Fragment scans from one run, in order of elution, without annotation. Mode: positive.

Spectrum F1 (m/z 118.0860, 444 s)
MZ 118.085 | rel 100 / MZ 118.530 | rel 5

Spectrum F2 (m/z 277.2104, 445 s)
MZ 219.102 | rel 14 / MZ 277.213 | rel 100

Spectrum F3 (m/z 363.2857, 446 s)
MZ 151.096 | rel 37 / MZ 243.134 | rel 23 / MZ 321.044 | rel 16 / MZ 345.009 | rel 9 / MZ 361.211 | rel 18 / MZ 363.290 | rel 100

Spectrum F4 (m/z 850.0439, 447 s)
MZ 245.944 | rel 20 / MZ 248.919 | rel 20 / MZ 279.190 | rel 19 / MZ 357.075 | rel 15 / MZ 359.955 | rel 14 / MZ 431.952 | rel 16 / MZ 563.980 | rel 20 / MZ 651.991 | rel 19 / MZ 807.998 | rel 100 / MZ 846.587 | rel 20

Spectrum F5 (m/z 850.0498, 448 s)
MZ 173.995 | rel 15 / MZ 248.917 | rel 13 / MZ 314.975 | rel 18 / MZ 319.942 | rel 27 / MZ 431.945 | rel 13 / MZ 521.855 | rel 13 / MZ 807.879 | rel 14 / MZ 807.996 | rel 100 / MZ 809.030 | rel 16 / MZ 850.042 | rel 55

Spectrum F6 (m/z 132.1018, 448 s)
MZ 86.096 | rel 19 / MZ 132.100 | rel 100

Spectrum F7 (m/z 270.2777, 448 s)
MZ 97.104 | rel 100 / MZ 211.213 | rel 44 / MZ 229.211 | rel 55 / MZ 235.210 | rel 81

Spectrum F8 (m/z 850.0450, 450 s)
MZ 319.935 | rel 18 / MZ 421.229 | rel 18 / MZ 431.923 | rel 18 / MZ 473.794 | rel 19 / MZ 495.180 | rel 22 / MZ 808.004 | rel 100 / MZ 808.935 | rel 22 / MZ 809.023 | rel 23 / MZ 809.965 | rel 18 / MZ 850.048 | rel 80

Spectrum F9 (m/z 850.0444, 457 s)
MZ 164.934 | rel 17 / MZ 221.957 | rel 19 / MZ 248.923 | rel 25 / MZ 339.939 | rel 17 / MZ 410.125 | rel 19 / MZ 543.966 | rel 19 / MZ 675.959 | rel 23 / MZ 675.999 | rel 24 / MZ 807.987 | rel 100 / MZ 808.995 | rel 25

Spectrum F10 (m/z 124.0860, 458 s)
MZ 100.669 | rel 14 / MZ 124.086 | rel 100

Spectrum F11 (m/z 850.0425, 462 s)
MZ 270.279 | rel 13 / MZ 300.805 | rel 10 / MZ 405.930 | rel 13 / MZ 537.370 | rel 14 / MZ 543.964 | rel 22 / MZ 675.976 | rel 12 / MZ 682.876 | rel 17 / MZ 696.032 | rel 10 / MZ 808.000 | rel 100 / MZ 809.024 | rel 11

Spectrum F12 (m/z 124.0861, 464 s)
MZ 123.102 | rel 18 / MZ 123.914 | rel 12 / MZ 124.087 | rel 100

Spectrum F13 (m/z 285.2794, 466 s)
MZ 209.263 | rel 13 / MZ 285.275 | rel 100

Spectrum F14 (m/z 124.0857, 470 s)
MZ 83.059 | rel 12 / MZ 124.088 | rel 100

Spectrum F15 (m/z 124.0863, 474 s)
MZ 123.081 | rel 12 / MZ 124.060 | rel 8 / MZ 124.085 | rel 100

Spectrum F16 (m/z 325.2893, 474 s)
MZ 138.082 | rel 15 / MZ 194.001 | rel 14 / MZ 267.263 | rel 13 / MZ 308.195 | rel 13 / MZ 323.189 | rel 16 / MZ 325.291 | rel 100

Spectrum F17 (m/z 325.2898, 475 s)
MZ 93.031 | rel 7 / MZ 100.067 | rel 10 / MZ 167.121 | rel 10 / MZ 177.169 | rel 8 / MZ 218.075 | rel 9 / MZ 238.080 | rel 5 / MZ 269.142 | rel 9 / MZ 283.261 | rel 8 / MZ 285.301 | rel 6 / MZ 325.287 | rel 100

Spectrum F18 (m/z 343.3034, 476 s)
MZ 93.042 | rel 5 / MZ 215.146 | rel 5 / MZ 267.269 | rel 5 / MZ 307.268 | rel 6 / MZ 325.226 | rel 10 / MZ 325.252 | rel 11 / MZ 325.290 | rel 100 / MZ 326.295 | rel 30 / MZ 327.276 | rel 5 / MZ 341.304 | rel 20

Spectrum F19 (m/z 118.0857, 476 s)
MZ 118.048 | rel 18 / MZ 118.084 | rel 100

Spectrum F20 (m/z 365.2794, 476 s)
MZ 150.025 | rel 13 / MZ 205.150 | rel 16 / MZ 206.899 | rel 9 / MZ 239.093 | rel 10 / MZ 305.252 | rel 6 / MZ 306.238 | rel 8 / MZ 327.843 | rel 18 / MZ 363.255 | rel 12 / MZ 363.334 | rel 14 / MZ 365.279 | rel 100

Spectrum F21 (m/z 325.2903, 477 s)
MZ 78.007 | rel 28 / MZ 137.090 | rel 62 / MZ 225.114 | rel 89 / MZ 281.247 | rel 39 / MZ 307.286 | rel 100 / MZ 308.147 | rel 51 / MZ 311.212 | rel 68

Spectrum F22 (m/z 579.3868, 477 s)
MZ 195.092 | rel 13 / MZ 223.092 | rel 8 / MZ 223.880 | rel 11 / MZ 263.188 | rel 10 / MZ 304.258 | rel 14 / MZ 326.297 | rel 7 / MZ 381.278 | rel 7 / MZ 411.257 | rel 9 / MZ 480.979 | rel 7 / MZ 579.385 | rel 100

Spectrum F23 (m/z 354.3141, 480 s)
MZ 111.109 | rel 10 / MZ 113.060 | rel 13 / MZ 175.040 | rel 13 / MZ 239.087 | rel 12 / MZ 239.201 | rel 13 / MZ 313.281 | rel 18 / MZ 331.299 | rel 100 / MZ 332.284 | rel 19 / MZ 347.199 | rel 13 / MZ 349.315 | rel 10

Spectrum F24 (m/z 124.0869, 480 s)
MZ 106.072 | rel 7 / MZ 124.087 | rel 100

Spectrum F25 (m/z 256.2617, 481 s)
MZ 256.133 | rel 3 / MZ 256.163 | rel 23 / MZ 256.226 | rel 20 / MZ 256.266 | rel 100

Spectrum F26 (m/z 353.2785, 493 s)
MZ 179.104 | rel 31 / MZ 222.053 | rel 40 / MZ 331.308 | rel 100 / MZ 332.285 | rel 37

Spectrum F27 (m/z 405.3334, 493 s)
MZ 199.051 | rel 3 / MZ 199.156 | rel 6 / MZ 273.164 | rel 3 / MZ 294.108 | rel 3 / MZ 363.222 | rel 3 / MZ 363.276 | rel 4 / MZ 371.113 | rel 3 / MZ 383.270 | rel 3 / MZ 403.022 | rel 3 / MZ 405.334 | rel 100

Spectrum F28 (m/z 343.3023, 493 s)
MZ 75.004 | rel 20 / MZ 75.025 | rel 100 / MZ 93.038 | rel 52 / MZ 141.104 | rel 17 / MZ 307.293 | rel 36 / MZ 309.112 | rel 20 / MZ 323.273 | rel 37 / MZ 325.286 | rel 59 / MZ 341.283 | rel 30 / MZ 343.297 | rel 33

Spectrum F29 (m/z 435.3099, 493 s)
MZ 185.155 | rel 7 / MZ 187.152 | rel 8 / MZ 227.022 | rel 9 / MZ 262.237 | rel 9 / MZ 282.144 | rel 9 / MZ 363.160 | rel 8 / MZ 373.203 | rel 9 / MZ 374.094 | rel 8 / MZ 417.108 | rel 13 / MZ 435.308 | rel 100

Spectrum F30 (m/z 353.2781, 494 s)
MZ 83.921 | rel 7 / MZ 98.056 | rel 9 / MZ 167.121 | rel 7 / MZ 179.143 | rel 7 / MZ 221.114 | rel 8 / MZ 250.965 | rel 8 / MZ 331.290 | rel 12 / MZ 335.258 | rel 8 / MZ 351.212 | rel 7 / MZ 353.281 | rel 100

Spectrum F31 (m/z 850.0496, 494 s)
MZ 247.209 | rel 8 / MZ 313.913 | rel 10 / MZ 542.007 | rel 8 / MZ 563.934 | rel 11 / MZ 632.296 | rel 8 / MZ 675.959 | rel 8 / MZ 676.000 | rel 11 / MZ 808.008 | rel 100 / MZ 809.026 | rel 8 / MZ 850.043 | rel 26

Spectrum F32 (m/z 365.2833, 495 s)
MZ 163.899 | rel 9 / MZ 169.074 | rel 11 / MZ 193.067 | rel 10 / MZ 199.119 | rel 7 / MZ 265.164 | rel 5 / MZ 267.035 | rel 5 / MZ 276.054 | rel 6 / MZ 306.096 | rel 9 / MZ 338.673 | rel 8 / MZ 365.288 | rel 100

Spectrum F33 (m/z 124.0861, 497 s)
MZ 123.048 | rel 7 / MZ 123.077 | rel 5 / MZ 123.089 | rel 7 / MZ 123.123 | rel 4 / MZ 123.987 | rel 2 / MZ 124.039 | rel 7 / MZ 124.084 | rel 100

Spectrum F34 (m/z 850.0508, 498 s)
MZ 216.953 | rel 21 / MZ 268.821 | rel 20 / MZ 299.919 | rel 24 / MZ 373.089 | rel 23 / MZ 471.961 | rel 19 / MZ 557.233 | rel 20 / MZ 807.982 | rel 100 / MZ 808.850 | rel 20 / MZ 809.024 | rel 22 / MZ 850.043 | rel 52

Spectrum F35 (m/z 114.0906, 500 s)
MZ 85.044 | rel 20 / MZ 114.092 | rel 100

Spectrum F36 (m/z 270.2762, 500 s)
MZ 146.056 | rel 2 / MZ 270.277 | rel 100

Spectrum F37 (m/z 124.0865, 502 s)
MZ 123.092 | rel 15 / MZ 124.036 | rel 5 / MZ 124.085 | rel 100

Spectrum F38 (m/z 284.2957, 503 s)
MZ 85.068 | rel 12 / MZ 164.931 | rel 12 / MZ 197.085 | rel 12 / MZ 207.207 | rel 7 / MZ 239.204 | rel 6 / MZ 268.222 | rel 10 / MZ 282.292 | rel 8 / MZ 284.298 | rel 100

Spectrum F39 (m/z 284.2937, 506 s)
MZ 89.064 | rel 77 / MZ 95.086 | rel 100 / MZ 125.077 | rel 86 / MZ 125.099 | rel 94 / MZ 187.993 | rel 71 / MZ 200.861 | rel 70 / MZ 256.260 | rel 45 / MZ 261.212 | rel 45 / MZ 265.259 | rel 52 / MZ 268.229 | rel 58

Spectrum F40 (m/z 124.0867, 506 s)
MZ 83.068 | rel 15 / MZ 124.088 | rel 100

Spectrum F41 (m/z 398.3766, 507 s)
MZ 121.104 | rel 19 / MZ 139.112 | rel 24 / MZ 179.174 | rel 20 / MZ 196.153 | rel 26 / MZ 322.327 | rel 22 / MZ 323.319 | rel 19 / MZ 338.317 | rel 24 / MZ 338.347 | rel 100 / MZ 339.335 | rel 36 / MZ 379.343 | rel 27

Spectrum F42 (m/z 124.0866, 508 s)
MZ 123.095 | rel 4 / MZ 124.034 | rel 4 / MZ 124.088 | rel 100 / MZ 124.141 | rel 3

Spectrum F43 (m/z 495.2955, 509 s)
MZ 96.092 | rel 24 / MZ 155.877 | rel 10 / MZ 184.888 | rel 11 / MZ 191.060 | rel 18 / MZ 210.048 | rel 15 / MZ 272.791 | rel 20 / MZ 385.402 | rel 13 / MZ 387.118 | rel 13 / MZ 459.365 | rel 15 / MZ 495.291 | rel 100

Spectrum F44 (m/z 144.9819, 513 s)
MZ 76.099 | rel 15 / MZ 103.954 | rel 17 / MZ 121.897 | rel 13 / MZ 121.966 | rel 100 / MZ 131.961 | rel 44 / MZ 144.981 | rel 81

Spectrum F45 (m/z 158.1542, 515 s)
MZ 130.067 | rel 18 / MZ 158.152 | rel 100

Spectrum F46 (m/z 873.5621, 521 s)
MZ 285.240 | rel 4 / MZ 347.094 | rel 5 / MZ 365.109 | rel 5 / MZ 405.137 | rel 6 / MZ 510.457 | rel 3 / MZ 617.311 | rel 11 / MZ 618.303 | rel 3 / MZ 659.364 | rel 10 / MZ 660.349 | rel 5 / MZ 873.555 | rel 100

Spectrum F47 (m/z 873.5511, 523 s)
MZ 132.105 | rel 14 / MZ 344.859 | rel 11 / MZ 347.096 | rel 20 / MZ 483.252 | rel 14 / MZ 511.433 | rel 11 / MZ 527.465 | rel 12 / MZ 528.477 | rel 12 / MZ 551.318 | rel 11 / MZ 652.941 | rel 14 / MZ 873.559 | rel 100

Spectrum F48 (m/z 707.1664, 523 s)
MZ 109.026 | rel 33 / MZ 145.093 | rel 26 / MZ 222.895 | rel 28 / MZ 357.167 | rel 33 / MZ 358.064 | rel 23 / MZ 363.015 | rel 28 / MZ 373.104 | rel 35 / MZ 447.117 | rel 24 / MZ 664.083 | rel 27 / MZ 707.166 | rel 100

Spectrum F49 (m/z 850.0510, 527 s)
MZ 223.065 | rel 17 / MZ 248.912 | rel 20 / MZ 279.184 | rel 12 / MZ 319.942 | rel 17 / MZ 563.966 | rel 12 / MZ 675.972 | rel 12 / MZ 676.909 | rel 13 / MZ 807.834 | rel 13 / MZ 807.997 | rel 100 / MZ 809.002 | rel 32

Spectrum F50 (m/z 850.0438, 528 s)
MZ 227.928 | rel 16 / MZ 251.123 | rel 18 / MZ 337.956 | rel 27 / MZ 371.105 | rel 17 / MZ 505.342 | rel 18 / MZ 523.959 | rel 23 / MZ 564.975 | rel 16 / MZ 656.014 | rel 15 / MZ 808.002 | rel 100 / MZ 850.045 | rel 90

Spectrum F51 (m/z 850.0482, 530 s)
MZ 234.967 | rel 14 / MZ 297.065 | rel 12 / MZ 431.954 | rel 21 / MZ 471.972 | rel 15 / MZ 563.970 | rel 15 / MZ 676.004 | rel 26 / MZ 807.918 | rel 24 / MZ 808.001 | rel 100 / MZ 809.009 | rel 26 / MZ 850.047 | rel 77

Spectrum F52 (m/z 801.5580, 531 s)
MZ 97.062 | rel 7 / MZ 203.129 | rel 6 / MZ 219.173 | rel 100 / MZ 220.175 | rel 11 / MZ 241.156 | rel 5 / MZ 275.211 | rel 4 / MZ 369.197 | rel 4 / MZ 649.442 | rel 6 / MZ 728.453 | rel 5 / MZ 799.360 | rel 5

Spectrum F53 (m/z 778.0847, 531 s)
MZ 178.095 | rel 29 / MZ 197.112 | rel 20 / MZ 223.991 | rel 19 / MZ 231.207 | rel 18 / MZ 347.199 | rel 19 / MZ 449.962 | rel 17 / MZ 498.330 | rel 16 / MZ 693.984 | rel 100 / MZ 694.995 | rel 36 / MZ 736.030 | rel 19

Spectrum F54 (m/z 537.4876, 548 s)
MZ 109.105 | rel 6 / MZ 123.114 | rel 7 / MZ 128.065 | rel 8 / MZ 269.273 | rel 6 / MZ 282.281 | rel 20 / MZ 283.278 | rel 11 / MZ 373.099 | rel 6 / MZ 377.255 | rel 7 / MZ 504.480 | rel 10 / MZ 537.482 | rel 100

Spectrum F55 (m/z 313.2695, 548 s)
MZ 109.092 | rel 8 / MZ 239.233 | rel 17 / MZ 270.282 | rel 5 / MZ 311.070 | rel 9 / MZ 313.268 | rel 100

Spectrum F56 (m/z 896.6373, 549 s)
MZ 230.140 | rel 22 / MZ 271.229 | rel 55 / MZ 299.259 | rel 100 / MZ 313.273 | rel 67 / MZ 341.303 | rel 52 / MZ 537.484 | rel 83 / MZ 538.482 | rel 39 / MZ 555.478 | rel 26 / MZ 556.513 | rel 27 / MZ 645.359 | rel 28

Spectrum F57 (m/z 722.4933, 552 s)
MZ 383.139 | rel 15 / MZ 439.198 | rel 34 / MZ 440.196 | rel 13 / MZ 495.265 | rel 27 / MZ 496.259 | rel 14 / MZ 551.326 | rel 39 / MZ 607.388 | rel 26 / MZ 663.452 | rel 100 / MZ 664.457 | rel 56 / MZ 665.445 | rel 14

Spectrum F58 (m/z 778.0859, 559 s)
MZ 337.950 | rel 19 / MZ 341.018 | rel 18 / MZ 352.999 | rel 20 / MZ 357.092 | rel 17 / MZ 371.105 | rel 19 / MZ 449.969 | rel 23 / MZ 521.356 | rel 17 / MZ 541.957 | rel 19 / MZ 693.988 | rel 100 / MZ 694.986 | rel 23

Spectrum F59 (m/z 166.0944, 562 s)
MZ 120.482 | rel 4 / MZ 166.098 | rel 100

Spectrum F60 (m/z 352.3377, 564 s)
MZ 93.034 | rel 8 / MZ 97.046 | rel 5 / MZ 147.117 | rel 5 / MZ 161.137 | rel 5 / MZ 225.257 | rel 5 / MZ 259.245 | rel 6 / MZ 329.322 | rel 94 / MZ 330.325 | rel 36 / MZ 331.330 | rel 8 / MZ 352.337 | rel 100

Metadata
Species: Staphylococcus epidermidis
Mass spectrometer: maXis
Medium: Tryptic Soy Broth
Material: bacterial culture supernatant extract
Extract: methanol
Setting: healthy human skin isolate
Project: Staphylococcus healthy skin isolates
